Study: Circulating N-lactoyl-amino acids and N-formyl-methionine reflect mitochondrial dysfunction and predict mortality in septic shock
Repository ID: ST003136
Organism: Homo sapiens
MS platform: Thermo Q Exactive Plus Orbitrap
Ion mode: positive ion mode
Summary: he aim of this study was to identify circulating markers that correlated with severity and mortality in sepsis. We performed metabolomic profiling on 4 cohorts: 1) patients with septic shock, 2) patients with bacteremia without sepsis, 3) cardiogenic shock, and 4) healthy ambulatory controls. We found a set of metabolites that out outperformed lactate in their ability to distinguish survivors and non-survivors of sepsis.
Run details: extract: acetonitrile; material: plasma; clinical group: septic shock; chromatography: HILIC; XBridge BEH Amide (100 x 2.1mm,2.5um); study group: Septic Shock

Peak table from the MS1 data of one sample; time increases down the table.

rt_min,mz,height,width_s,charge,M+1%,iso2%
5.80,93.667,2.2e5,5,-,-,-
5.80,524.953,2.2e5,8,-,-,-
5.80,128.947,2.2e5,8,-,-,-
5.80,439.160,2.1e5,7,-,-,-
5.80,313.143,1.8e5,14,-,-,-
5.80,614.983,1.8e5,7,-,-,-
5.80,286.977,1.7e5,6,-,-,-
5.80,587.956,1.6e5,6,-,-,-
5.80,657.980,1.6e5,5,-,-,-
5.80,406.006,1.5e5,7,-,-,-
5.82,345.014,1.3e6,7,-,-,-
5.82,569.041,1.2e6,6,-,-,-
5.82,263.011,1.2e6,7,-,-,-
5.82,651.044,1.1e6,6,-,-,-
5.82,755.956,1.0e6,8,-,-,-
5.82,427.017,9.2e5,7,-,-,-
5.82,813.999,8.4e5,7,2,51,-
5.82,428.996,7.7e5,6,-,-,-
5.82,511.000,7.0e5,6,-,-,-
5.82,855.000,6.6e5,6,-,-,-
5.82,720.016,6.0e5,7,2,54,-
5.82,509.020,5.8e5,6,-,-,-
5.82,673.026,5.3e5,5,-,-,-
5.82,757.008,4.5e5,5,-,-,-
5.82,773.499,4.4e5,7,-,-,-
5.82,605.997,4.3e5,5,-,-,-
5.82,638.011,3.6e5,6,-,-,-
5.82,826.481,3.3e5,5,-,-,-
5.82,104.984,3.0e5,6,-,-,-
5.82,884.021,2.6e5,5,-,-,-
5.82,978.005,1.8e5,5,-,-,-
5.84,731.996,1.4e6,8,1,15,-
5.84,743.976,1.4e6,9,-,-,-
5.84,165.063,1.3e6,22,-,-,-
5.84,714.955,1.1e6,8,-,-,-
5.84,650.494,8.1e5,8,2,42,-
5.84,825.980,7.6e5,8,-,-,-
5.84,418.989,7.3e5,32,-,-,-
5.84,837.960,7.2e5,7,-,-,-
5.84,703.476,7.2e5,9,-,-,-
5.84,949.986,7.1e5,9,-,-,-
5.84,907.982,6.4e5,7,-,-,-
5.84,269.022,5.7e5,32,-,-,-
5.84,744.478,5.5e5,7,-,-,-
5.84,105.029,5.4e5,9,-,-,-
5.84,662.474,5.2e5,9,-,-,-
5.84,187.007,5.1e5,34,-,-,-
5.84,732.497,5.0e5,10,-,-,-
5.84,105.004,4.9e5,31,-,-,-
5.84,268.852,4.8e5,21,-,-,-
5.84,568.992,4.6e5,8,-,-,-
5.84,269.049,3.8e5,20,-,-,-
5.84,104.980,3.8e5,17,-,-,-
5.84,84.556,3.5e5,9,-,-,-
5.84,729.000,3.4e5,8,-,-,-
5.84,486.488,3.3e5,6,-,-,-
5.84,908.481,2.9e5,5,-,-,-
5.84,187.009,2.9e5,20,-,-,-
5.84,87.218,2.5e5,6,-,-,-
5.84,187.024,2.4e5,33,-,-,-
5.84,779.916,1.7e5,7,-,-,-
5.86,365.105,8.9e5,6,-,-,-
5.86,90.977,7.4e5,34,-,-,-
5.86,336.986,6.8e5,32,-,-,-
5.86,267.111,6.5e5,5,-,-,-
5.86,802.020,5.1e5,6,-,-,-
5.86,184.980,4.6e5,5,-,-,-
5.86,268.971,4.1e5,22,-,-,-
5.86,104.985,4.1e5,21,-,-,-
5.86,756.458,3.6e5,7,-,-,-
5.86,299.009,3.5e5,25,-,-,-
5.86,186.979,2.5e5,7,-,-,-
5.88,611.013,1.4e6,6,-,-,-
5.88,541.034,8.2e5,6,-,-,-
5.88,622.996,7.4e5,7,-,-,-
5.88,734.018,7.4e5,5,-,-,-
5.88,333.139,6.9e5,7,-,-,-
5.88,500.992,6.5e5,11,-,-,-
5.88,775.019,6.0e5,6,-,-,-
5.88,371.020,4.9e5,9,-,-,-
5.88,488.009,4.6e5,7,-,-,-
5.88,104.981,4.5e5,14,-,-,-
5.88,570.513,4.2e5,7,-,-,-
5.88,105.006,3.5e5,5,-,-,-
5.88,186.979,3.1e5,31,-,-,-
5.88,188.035,2.8e5,7,-,-,-
5.88,289.017,2.6e5,5,-,-,-
5.88,798.977,2.1e5,10,-,-,-
5.88,891.944,1.9e5,6,-,-,-
5.88,693.517,1.9e5,7,-,-,-
5.90,570.012,1.5e6,7,-,-,-
5.90,789.022,1.5e6,6,-,-,-
5.90,847.064,1.4e6,6,1,28,-
5.90,459.031,1.3e6,6,-,-,-
5.90,377.028,1.2e6,7,-,-,-
5.90,540.991,1.1e6,6,-,-,-
5.90,871.025,1.0e6,6,-,-,-
5.90,581.992,1.0e6,7,-,-,-
5.90,769.106,9.6e5,6,-,-,-
5.90,529.011,9.5e5,9,2,44,-
5.90,207.014,9.3e5,8,-,-,-
5.90,652.015,9.2e5,6,-,-,-
5.90,693.016,7.9e5,7,-,-,-
5.90,187.002,7.5e5,33,-,-,-
5.90,929.067,7.4e5,6,-,-,-
5.90,613.036,6.9e5,3,-,-,-
5.90,663.995,6.5e5,7,2,42,-
5.90,654.037,6.2e5,5,-,-,-
5.90,499.990,6.1e5,6,-,-,-
5.90,101.071,6.0e5,7,-,-,-
5.90,128.948,5.8e5,15,-,-,-
5.90,704.999,5.8e5,6,-,-,-
5.90,603.034,5.7e5,6,-,-,-
5.90,400.989,5.4e5,6,-,-,-
5.90,634.974,5.4e5,6,-,-,-
5.90,648.979,5.2e5,9,-,-,-
5.90,566.975,5.1e5,7,-,-,-
5.90,552.971,5.1e5,7,-,-,-
5.90,511.970,4.9e5,7,-,-,-
5.90,745.998,4.4e5,7,-,-,-
5.90,953.029,4.4e5,6,-,-,-
5.90,170.056,4.2e5,5,-,-,-
5.90,675.975,4.2e5,7,-,-,-
5.90,757.979,4.0e5,7,-,-,-
5.90,730.981,3.8e5,6,-,-,-
5.90,458.988,3.6e5,5,-,-,-
5.90,232.067,3.5e5,6,-,-,-
5.90,828.000,3.5e5,6,-,-,-
5.90,541.493,3.1e5,6,-,-,-
5.90,268.949,2.8e5,16,-,-,-
5.90,605.953,2.7e5,7,-,-,-
5.90,148.073,2.4e5,5,-,-,-
5.90,722.037,2.3e5,7,-,-,-
5.92,253.015,1.0e6,7,-,-,-
5.92,381.073,6.2e5,5,-,-,-
5.92,192.037,6.1e5,6,-,-,-
5.92,171.076,5.7e5,5,-,-,-
5.92,593.972,5.4e5,7,-,-,-
5.92,105.028,5.1e5,18,-,-,-
5.92,269.143,3.9e5,20,-,-,-
5.92,812.983,3.5e5,6,-,-,-
5.92,880.984,3.2e5,7,-,-,-
5.92,439.028,2.8e5,5,-,-,-
5.92,187.079,2.6e5,31,-,-,-
5.94,110.071,1.3e6,9,-,-,-
5.94,104.977,2.6e5,23,-,-,-
5.94,523.951,2.4e5,8,-,-,-
5.94,532.097,2.3e5,5,-,-,-
5.94,83.060,2.2e5,10,-,-,-
5.94,470.010,2.0e5,7,-,-,-
5.95,446.049,8.6e5,6,-,-,-
5.95,304.026,4.3e5,10,-,-,-
5.95,700.961,3.0e5,6,1,59,-
5.95,388.008,2.2e5,10,-,-,-
5.97,512.993,1.4e6,6,1,15,-
5.97,594.996,9.5e5,7,1,38,-
5.97,528.053,7.7e5,8,-,-,-
5.97,388.979,6.5e5,5,-,-,-
5.97,677.000,6.1e5,5,-,-,-
5.97,232.017,5.6e5,6,-,-,-
5.97,481.036,5.5e5,8,-,-,-
5.97,610.055,5.2e5,9,-,-,-
5.97,106.050,4.7e5,7,-,-,-
5.97,563.038,4.6e5,6,-,-,-
5.97,478.026,3.3e5,5,-,-,-
5.97,396.023,3.3e5,6,-,-,-
5.97,452.972,2.7e5,5,-,-,-
5.99,314.020,1.1e6,7,-,-,-
5.99,235.027,9.6e5,7,-,-,-
5.99,109.060,9.2e5,7,-,-,-
5.99,587.040,6.3e5,6,-,-,-
5.99,505.036,6.2e5,7,-,-,-
5.99,399.032,5.4e5,7,-,-,-
5.99,105.000,5.3e5,14,-,-,-
5.99,340.991,4.8e5,7,-,-,-
5.99,257.009,4.4e5,5,-,-,-
5.99,446.995,3.7e5,7,-,-,-
5.99,364.992,3.6e5,7,-,-,-
5.99,118.086,3.4e5,9,-,-,-
5.99,337.981,2.9e5,5,-,-,-
5.99,422.994,2.8e5,6,-,-,-
5.99,87.055,2.5e5,6,-,-,-
5.99,241.154,2.3e5,7,-,-,-
5.99,645.040,2.1e5,5,-,-,-
5.99,560.028,2.0e5,6,-,-,-
5.99,587.000,2.0e5,5,-,-,-
5.99,744.978,1.9e5,8,-,-,-
6.01,362.095,1.2e6,6,-,-,-
6.01,423.033,9.7e5,6,-,-,-
6.01,281.009,5.5e5,8,-,-,-
6.01,199.006,4.7e5,5,-,-,-
6.01,75.444,3.5e5,10,-,-,-
6.01,292.976,2.9e5,10,-,-,-
6.01,436.012,2.2e5,6,-,-,-
6.01,106.971,1.7e5,21,-,-,-
6.03,109.026,8.6e5,7,-,-,-
6.03,414.108,7.6e5,6,-,-,-
6.03,87.977,7.6e5,34,-,-,-
6.03,332.106,6.3e5,6,-,-,-
6.03,296.066,5.0e5,6,-,-,-
